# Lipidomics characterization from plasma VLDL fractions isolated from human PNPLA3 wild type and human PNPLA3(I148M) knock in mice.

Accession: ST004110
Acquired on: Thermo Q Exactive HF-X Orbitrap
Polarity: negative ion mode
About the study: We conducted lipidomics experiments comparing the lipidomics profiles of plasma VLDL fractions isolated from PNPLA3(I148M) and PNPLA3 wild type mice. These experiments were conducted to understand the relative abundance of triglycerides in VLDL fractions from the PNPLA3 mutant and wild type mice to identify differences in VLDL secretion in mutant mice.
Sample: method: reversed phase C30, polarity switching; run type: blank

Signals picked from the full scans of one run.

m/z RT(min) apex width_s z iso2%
743.5959 18.93 1.5e5 25 - -
1966.9320 18.93 1.4e5 37 - -
744.9552 18.93 1.3e5 24 - -
295.0361 18.93 1.3e5 14 - -
838.9475 18.93 1.3e5 5 - -
238.9319 18.93 1.1e5 10 - -
399.9596 18.93 1.1e5 9 - -
202.9178 18.93 1.0e5 10 - -
737.7026 18.94 1.6e5 11 - -
249.1171 18.94 1.5e5 29 - -
300.0814 18.94 1.1e5 6 - -
607.5249 18.96 1.1e5 10 - -
540.4710 18.96 9.6e4 9 - -
241.0947 18.97 1.2e5 17 - -
329.1584 18.99 1.6e5 37 - -
725.5548 18.99 1.4e5 25 - -
612.5385 18.99 1.2e5 7 - -
498.4240 19.00 1.4e5 30 - -
709.6743 19.00 1.2e5 12 - -
266.9099 19.00 1.1e5 4 - -
505.1145 19.00 9.2e4 7 - -
664.5907 19.00 9.1e4 8 - -
460.8920 19.02 1.4e5 42 - -
649.5903 19.02 1.3e5 42 - -
248.7752 19.02 1.3e5 10 - -
472.9110 19.02 1.3e5 20 - -
1405.9490 19.02 1.1e5 10 - -
231.1101 19.02 1.1e5 31 - -
485.1625 19.02 1.1e5 19 - -
221.0818 19.02 9.6e4 7 - -
527.4917 19.03 1.4e5 13 - -
371.9015 19.03 1.1e5 5 - -
539.4884 19.05 1.8e5 17 - -
553.5470 19.05 1.2e5 30 - -
640.5692 19.05 9.7e4 15 - -
525.5148 19.06 1.8e5 26 - -
317.0968 19.06 1.5e5 45 - -
348.8697 19.06 1.3e5 5 - -
808.7846 19.06 1.2e5 13 - -
605.5894 19.06 1.1e5 5 - -
635.5559 19.07 2.8e5 31 - -
743.5959 19.07 1.4e5 10 - -
540.4899 19.07 1.1e5 23 - -
442.8949 19.07 1.0e5 11 - -
314.9528 19.07 9.9e4 8 - -
584.8419 19.07 9.8e4 7 - -
232.9318 19.09 1.5e5 42 - -
736.7277 19.09 1.5e5 10 - -
248.8301 19.09 1.3e5 24 - -
623.6274 19.09 1.2e5 7 - -
345.9829 19.09 1.1e5 11 - -
397.3688 19.09 1.0e5 23 - -
654.8261 19.09 9.8e4 16 - -
243.0605 19.09 9.5e4 4 - -
457.1669 19.10 1.1e5 24 - -
702.5883 19.10 1.1e5 23 - -
556.8715 19.12 1.7e5 9 - -
229.0497 19.12 1.3e5 5 - -
301.1154 19.12 1.1e5 20 - -
511.4365 19.13 2.1e5 103 - -
249.1171 19.13 1.3e5 10 - -
670.4951 19.13 1.2e5 14 - -
487.4253 19.13 1.2e5 6 - -
440.4197 19.13 1.1e5 5 - -
838.9493 19.13 1.0e5 10 - -
748.6210 19.13 1.0e5 8 - -
595.5940 19.13 1.0e5 14 - -
794.9518 19.15 2.6e5 51 - -
522.9110 19.15 1.7e5 24 - -
455.1516 19.15 1.5e5 68 - -
239.1293 19.15 1.4e5 24 - -
538.9268 19.15 1.3e5 8 - -
621.4889 19.15 1.2e5 10 - -
705.6527 19.15 1.2e5 7 - -
203.0599 19.15 1.1e5 15 - -
1767.9558 19.16 1.0e5 7 - -
221.1543 19.16 9.9e4 10 - -
485.1625 19.16 9.8e4 10 - -
697.5234 19.18 2.0e5 138 - -
384.0830 19.18 1.5e5 24 - -
635.5248 19.18 8.7e4 5 - -
721.7085 19.19 8.7e4 10 - -
229.0502 19.21 1.4e5 8 - -
640.5699 19.21 1.1e5 5 - -
290.1194 19.22 1.6e5 52 - -
664.5903 19.22 1.2e5 11 - -
763.6066 19.22 1.2e5 10 - -
222.8783 19.22 8.7e4 10 - -
622.8620 19.23 1.7e5 17 - -
245.9890 19.23 1.5e5 74 - -
249.1743 19.23 1.2e5 5 - -
294.1793 19.23 1.2e5 10 - -
230.0977 19.23 1.1e5 13 - -
1205.9613 19.23 8.9e4 5 - -
348.8700 19.25 1.4e5 17 - -
454.4356 19.25 1.3e5 51 - -
653.6367 19.25 1.2e5 26 - -
203.0600 19.25 1.2e5 8 - -
295.0360 19.25 1.1e5 19 - -
693.6785 19.26 1.9e5 10 - -
249.2198 19.26 1.8e5 94 - -
204.9401 19.26 1.3e5 17 - -
218.0780 19.26 1.1e5 34 - -
467.9482 19.26 1.1e5 5 - -
793.6297 19.28 2.1e5 32 - -
1966.9363 19.28 1.4e5 11 - -
790.8123 19.28 1.2e5 9 - -
611.5851 19.28 9.1e4 5 - -
554.4853 19.29 1.5e5 81 - -
494.8525 19.29 1.3e5 6 - -
397.3688 19.29 1.2e5 10 - -
508.8690 19.29 1.2e5 21 - -
854.9622 19.29 1.1e5 9 - -
504.8781 19.29 1.0e5 14 - -
238.9318 19.29 9.6e4 10 - -
725.6918 19.31 1.3e5 12 - -
246.9775 19.31 1.2e5 42 - -
614.5658 19.31 1.1e5 7 - -
243.0606 19.31 1.0e5 6 - -
639.6230 19.31 9.5e4 10 - -
737.7029 19.32 1.3e5 21 - -
736.7286 19.32 1.3e5 14 - -
550.5297 19.32 1.2e5 10 - -
593.4585 19.34 1.4e5 20 - -
427.1069 19.34 1.2e5 5 - -
540.4708 19.34 1.1e5 11 - -
1533.9554 19.35 1.7e5 38 - -
817.8407 19.35 1.1e5 9 - -
681.6696 19.35 1.1e5 11 - -
208.0725 19.36 1.4e5 12 - -
250.1594 19.36 1.4e5 23 - -
300.0815 19.36 8.6e4 5 - -
733.6848 19.38 1.5e5 17 - -
621.4898 19.38 1.2e5 11 - -
695.6242 19.38 1.2e5 9 - -
247.7953 19.38 1.2e5 22 - -
264.9342 19.38 1.1e5 12 - -
590.8326 19.38 1.1e5 9 - -
625.5507 19.38 1.0e5 10 - -
607.5251 19.38 9.5e4 13 - -
203.0206 19.38 8.2e4 5 - -
369.1031 19.39 1.7e5 71 - -
470.9132 19.39 1.2e5 25 - -
568.5010 19.39 1.2e5 6 - -
224.8466 19.41 2.2e5 10 - -
747.7613 19.41 1.5e5 52 - -
521.4944 19.41 1.4e5 10 - -
237.0757 19.41 1.3e5 37 - -
534.8668 19.41 1.2e5 15 - -
250.9805 19.41 1.0e5 6 - -
541.4476 19.41 1.0e5 9 - -
204.9699 19.41 1.0e5 11 - -
581.5122 19.42 1.9e5 86 - -
542.8554 19.42 1.3e5 18 - -
540.4894 19.42 9.7e4 10 - -
591.4979 19.42 9.0e4 8 - -
519.9197 19.42 8.8e4 6 - -
483.4043 19.42 8.4e4 8 - -
294.9533 19.44 1.8e5 80 - -
229.0504 19.44 1.5e5 9 - -
505.9041 19.44 9.7e4 6 - -
427.1063 19.44 8.5e4 6 - -
248.7754 19.47 1.5e5 23 - -
854.9624 19.47 8.7e4 10 - -
669.4923 19.48 2.4e5 45 - -
536.9296 19.48 1.4e5 24 - -
249.1739 19.48 1.3e5 13 - -
306.9194 19.48 1.2e5 10 - -
278.1110 19.48 1.0e5 7 - -
621.5870 19.48 1.0e5 7 - -
367.1350 19.49 1.7e5 18 - -
386.1298 19.49 1.0e5 14 - -
446.9065 19.51 1.6e5 47 - -
287.0694 19.51 1.2e5 6 - -
618.8675 19.51 1.2e5 13 - -
568.8921 19.51 1.2e5 29 - -
472.9118 19.51 1.0e5 5 - -
243.0606 19.51 9.9e4 5 - -
535.5103 19.52 1.8e5 44 - -
313.0466 19.52 1.5e5 35 - -
572.8223 19.52 1.3e5 24 - -
604.8514 19.52 1.2e5 22 - -
693.6795 19.54 1.7e5 11 - -
426.4038 19.54 9.8e4 10 - -
509.4396 19.54 9.0e4 6 - -
1966.9378 19.55 1.6e5 13 - -
494.8527 19.55 9.7e4 3 - -
594.9641 19.57 1.9e5 38 - -
384.0829 19.57 1.9e5 20 - -
1012.8756 19.57 1.6e5 14 - -
498.4239 19.57 1.5e5 37 - -
427.1566 19.57 1.4e5 11 - -
639.5634 19.57 1.3e5 7 - -
292.0903 19.57 1.1e5 12 - -
348.8699 19.57 9.5e4 6 - -
602.8519 19.57 8.8e4 9 - -
443.3733 19.58 1.7e5 54 - -
249.1181 19.58 1.4e5 29 - -
245.9890 19.58 1.2e5 4 - -
221.1544 19.58 1.2e5 19 - -
